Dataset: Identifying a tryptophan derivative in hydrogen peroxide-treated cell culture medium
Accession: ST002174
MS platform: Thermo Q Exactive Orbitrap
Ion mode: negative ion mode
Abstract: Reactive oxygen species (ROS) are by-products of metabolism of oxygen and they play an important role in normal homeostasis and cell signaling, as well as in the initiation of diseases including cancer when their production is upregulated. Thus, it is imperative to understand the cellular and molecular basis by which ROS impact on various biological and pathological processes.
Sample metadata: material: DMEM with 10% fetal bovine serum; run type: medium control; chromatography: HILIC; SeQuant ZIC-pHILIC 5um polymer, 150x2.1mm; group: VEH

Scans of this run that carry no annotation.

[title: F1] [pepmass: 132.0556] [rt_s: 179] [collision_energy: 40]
m/e RelativeIntensity
65.0134 100
62.6792 61
123.2308 60
94.8309 58
59.5022 56

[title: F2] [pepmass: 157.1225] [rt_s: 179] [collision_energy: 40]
m/e RelativeIntensity
157.1219 100
130.0397 38
115.0287 17
101.0777 16

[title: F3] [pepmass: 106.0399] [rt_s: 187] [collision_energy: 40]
m/e RelativeIntensity
65.0133 100
66.0085 7

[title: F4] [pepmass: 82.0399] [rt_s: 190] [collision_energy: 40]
m/e RelativeIntensity
82.0402 100
74.7536 81
52.3616 69

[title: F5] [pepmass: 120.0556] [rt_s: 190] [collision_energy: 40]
m/e RelativeIntensity
120.0555 100
54.0485 19
62.6791 17
108.2206 17
75.3100 16
52.0055 15

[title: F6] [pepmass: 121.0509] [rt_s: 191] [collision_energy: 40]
m/e RelativeIntensity
121.0506 100
62.6805 72
69.6085 66
70.5513 65
51.3076 64
65.5577 63
68.7641 61
109.4429 52

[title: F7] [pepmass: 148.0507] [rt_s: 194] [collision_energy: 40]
m/e RelativeIntensity
78.2913 100
137.7210 87
50.8466 80
79.0292 80
65.0137 79
65.9812 73
53.7833 70

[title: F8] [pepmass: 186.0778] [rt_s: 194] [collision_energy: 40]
m/e RelativeIntensity
121.0505 100
159.9107 38
171.0365 36
115.9196 34

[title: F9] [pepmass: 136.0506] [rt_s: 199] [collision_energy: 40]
m/e RelativeIntensity
61.0504 100
83.6249 97

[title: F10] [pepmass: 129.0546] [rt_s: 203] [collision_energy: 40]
m/e RelativeIntensity
129.0555 100
51.3250 99
62.6571 98
56.5688 97
51.3087 91
104.9132 84
67.6411 83
69.0675 77
58.2746 71

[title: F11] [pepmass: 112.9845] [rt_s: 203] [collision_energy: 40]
m/e RelativeIntensity
68.9946 100

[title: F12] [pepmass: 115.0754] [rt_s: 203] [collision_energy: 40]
m/e RelativeIntensity
71.1995 100
88.0285 100
112.6150 97
51.3065 92
84.3368 92

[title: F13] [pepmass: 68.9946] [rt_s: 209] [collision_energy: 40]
m/e RelativeIntensity
68.9946 100
58.9343 12
52.6798 11

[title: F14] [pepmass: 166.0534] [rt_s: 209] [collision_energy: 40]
m/e RelativeIntensity
166.0535 100
79.9562 70
88.3887 11
75.7186 10
62.6600 10
147.2392 9
119.5179 9

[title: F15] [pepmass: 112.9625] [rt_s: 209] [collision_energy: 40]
m/e RelativeIntensity
68.9945 100

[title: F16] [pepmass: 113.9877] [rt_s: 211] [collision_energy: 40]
m/e RelativeIntensity
68.9946 100
69.9980 90
85.9688 8
113.9867 7

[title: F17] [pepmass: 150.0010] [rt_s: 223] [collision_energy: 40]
m/e RelativeIntensity
150.0010 100
135.1823 4
73.6418 3
87.8950 3
57.5691 3
61.6923 3
79.4670 3
137.3258 3
51.2746 3
77.5668 3

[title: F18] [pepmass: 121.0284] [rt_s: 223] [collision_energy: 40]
m/e RelativeIntensity
121.0284 100
89.8112 8
115.7030 7
79.1480 7
75.6009 7

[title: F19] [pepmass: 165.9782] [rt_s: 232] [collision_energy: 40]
m/e RelativeIntensity
165.9782 100
134.0060 20
57.9745 13
79.9562 13
164.1981 4
101.8725 3

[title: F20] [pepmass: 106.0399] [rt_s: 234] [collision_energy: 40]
m/e RelativeIntensity
106.0399 100
65.0134 19
64.0180 18
98.8446 3
74.4936 3
51.4544 3
53.1717 3
100.5652 3
88.3881 3
69.7033 3
62.6649 3
67.3593 3

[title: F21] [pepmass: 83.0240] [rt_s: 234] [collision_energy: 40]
m/e RelativeIntensity
83.0239 100
70.3383 28
66.3484 26
79.8901 21

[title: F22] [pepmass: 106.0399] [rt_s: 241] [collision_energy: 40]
m/e RelativeIntensity
65.0133 100
66.0087 10

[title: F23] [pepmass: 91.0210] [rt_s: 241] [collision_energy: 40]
m/e RelativeIntensity
74.9896 100
75.9610 17
59.9661 17
50.0024 14
91.0212 10

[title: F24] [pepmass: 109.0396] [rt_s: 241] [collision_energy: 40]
m/e RelativeIntensity
100.5622 100
102.3111 96
91.9105 89
52.6331 86

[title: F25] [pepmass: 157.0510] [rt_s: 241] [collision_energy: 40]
m/e RelativeIntensity
157.0509 100
130.0397 79
65.0132 59
115.0293 49

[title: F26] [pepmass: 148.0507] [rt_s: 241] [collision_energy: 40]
m/e RelativeIntensity
108.0549 100
124.0517 96
90.0411 87
122.1034 73

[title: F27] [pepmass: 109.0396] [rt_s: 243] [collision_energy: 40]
m/e RelativeIntensity
67.0289 100
109.0392 29
82.0288 22
58.0286 15

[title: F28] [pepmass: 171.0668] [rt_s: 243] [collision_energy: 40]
m/e RelativeIntensity
171.0659 100
95.0536 76
53.9399 75
59.9792 71
64.8897 68

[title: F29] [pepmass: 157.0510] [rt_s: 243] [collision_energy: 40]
m/e RelativeIntensity
106.0399 100
65.0135 76
132.0554 67
136.0583 44
59.0883 39

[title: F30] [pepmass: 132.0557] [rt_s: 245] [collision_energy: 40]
m/e RelativeIntensity
67.0291 100
91.0290 78
132.0558 58
55.0789 28

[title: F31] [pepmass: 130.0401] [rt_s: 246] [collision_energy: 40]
m/e RelativeIntensity
130.0400 100
69.8369 56
115.4469 47
101.7835 47
100.5631 45
110.2013 45
65.0131 44

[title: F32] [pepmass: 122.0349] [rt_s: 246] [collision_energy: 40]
m/e RelativeIntensity
62.3547 100
59.6781 91
117.4059 91

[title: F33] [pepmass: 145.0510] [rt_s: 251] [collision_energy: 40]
m/e RelativeIntensity
118.0403 100
84.9814 29
99.0909 27
55.9837 27
80.0405 26
100.8604 26
92.9908 25

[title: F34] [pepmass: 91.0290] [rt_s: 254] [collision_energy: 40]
m/e RelativeIntensity
74.9896 100
91.0292 27
50.0025 13
75.9613 13
59.9661 11

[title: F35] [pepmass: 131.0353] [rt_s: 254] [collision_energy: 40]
m/e RelativeIntensity
131.0351 100
65.0134 42
59.0824 28
54.0202 22

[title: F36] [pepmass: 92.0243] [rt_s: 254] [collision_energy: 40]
m/e RelativeIntensity
65.0133 100
92.0240 39
62.6797 27
81.3043 23
81.2014 21

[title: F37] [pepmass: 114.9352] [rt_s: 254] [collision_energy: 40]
m/e RelativeIntensity
114.9351 100
62.6767 14
88.6600 12
51.5433 12

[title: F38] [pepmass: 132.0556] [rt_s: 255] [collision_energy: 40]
m/e RelativeIntensity
65.0133 100
106.0399 72
106.6105 69
115.4435 66
63.1993 51
64.6268 49

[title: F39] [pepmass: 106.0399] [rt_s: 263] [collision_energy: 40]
m/e RelativeIntensity
65.0133 100
66.0085 7

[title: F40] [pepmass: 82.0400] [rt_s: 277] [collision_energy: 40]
m/e RelativeIntensity
50.0529 100
55.0489 83
72.9997 82
82.0397 82
50.9544 81
72.0748 80
74.0216 79
69.9371 78
56.9676 78
53.8972 77
66.9871 72
61.9344 72
53.9364 69

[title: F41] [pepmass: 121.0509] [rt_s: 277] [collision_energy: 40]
m/e RelativeIntensity
121.0508 100
100.5626 99
61.7829 69
59.3382 65

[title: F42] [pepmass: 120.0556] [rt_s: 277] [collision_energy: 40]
m/e RelativeIntensity
120.0556 100
100.5657 36
60.5743 27
56.5682 25
92.8897 23
115.4366 23

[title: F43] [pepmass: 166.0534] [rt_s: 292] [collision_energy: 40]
m/e RelativeIntensity
166.0529 100
79.9562 83
88.3889 14

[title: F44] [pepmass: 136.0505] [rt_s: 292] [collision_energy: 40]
m/e RelativeIntensity
69.8357 100
65.3986 98
82.9575 94
65.7160 84
106.5946 83
51.3085 82
53.2328 79
110.6250 79

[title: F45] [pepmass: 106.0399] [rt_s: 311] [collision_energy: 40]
m/e RelativeIntensity
106.0400 100
65.0134 20
64.0181 19
52.9805 2

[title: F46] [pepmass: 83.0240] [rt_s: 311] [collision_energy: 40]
m/e RelativeIntensity
83.0241 100
51.0198 31
62.6792 30

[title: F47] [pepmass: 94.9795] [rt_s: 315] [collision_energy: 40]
m/e RelativeIntensity
76.9689 100
94.9794 54

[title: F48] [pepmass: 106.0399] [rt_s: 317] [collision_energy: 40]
m/e RelativeIntensity
65.0133 100
66.0087 8

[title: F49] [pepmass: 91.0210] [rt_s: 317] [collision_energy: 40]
m/e RelativeIntensity
74.9896 100
59.9660 15
50.0024 15
75.9611 13

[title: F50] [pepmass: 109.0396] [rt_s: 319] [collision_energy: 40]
m/e RelativeIntensity
67.0289 100
109.0392 18
82.0283 15
71.0724 11

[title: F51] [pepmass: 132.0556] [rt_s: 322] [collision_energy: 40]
m/e RelativeIntensity
91.0292 100
132.0555 81
67.0290 80
73.0909 43

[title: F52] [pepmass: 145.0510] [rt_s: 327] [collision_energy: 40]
m/e RelativeIntensity
118.0400 100
145.0496 46
51.0334 41
134.0902 41

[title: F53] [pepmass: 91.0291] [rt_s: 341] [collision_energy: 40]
m/e RelativeIntensity
74.9896 100
59.9663 22
75.9611 20
50.0025 18
91.0291 11
67.0689 9

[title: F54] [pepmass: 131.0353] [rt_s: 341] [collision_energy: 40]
m/e RelativeIntensity
131.0352 100
89.0134 62
65.0135 33
89.8790 31

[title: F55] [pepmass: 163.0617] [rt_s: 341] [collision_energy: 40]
m/e RelativeIntensity
121.0510 100
82.0399 60
93.5787 41
69.8375 39
151.3786 34

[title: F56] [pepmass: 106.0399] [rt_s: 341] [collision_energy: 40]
m/e RelativeIntensity
65.0133 100
66.0087 9

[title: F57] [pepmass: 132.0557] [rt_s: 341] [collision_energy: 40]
m/e RelativeIntensity
65.0135 100
50.4808 51
56.8668 49

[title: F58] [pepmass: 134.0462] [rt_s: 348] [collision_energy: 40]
m/e RelativeIntensity
134.0462 100
107.0349 32
90.0237 11
57.0324 9

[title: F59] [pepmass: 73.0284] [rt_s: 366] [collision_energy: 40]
m/e RelativeIntensity
50.9807 100
67.4883 84

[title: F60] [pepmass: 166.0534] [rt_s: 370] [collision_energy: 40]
m/e RelativeIntensity
166.0537 100
79.9565 50
117.5660 9
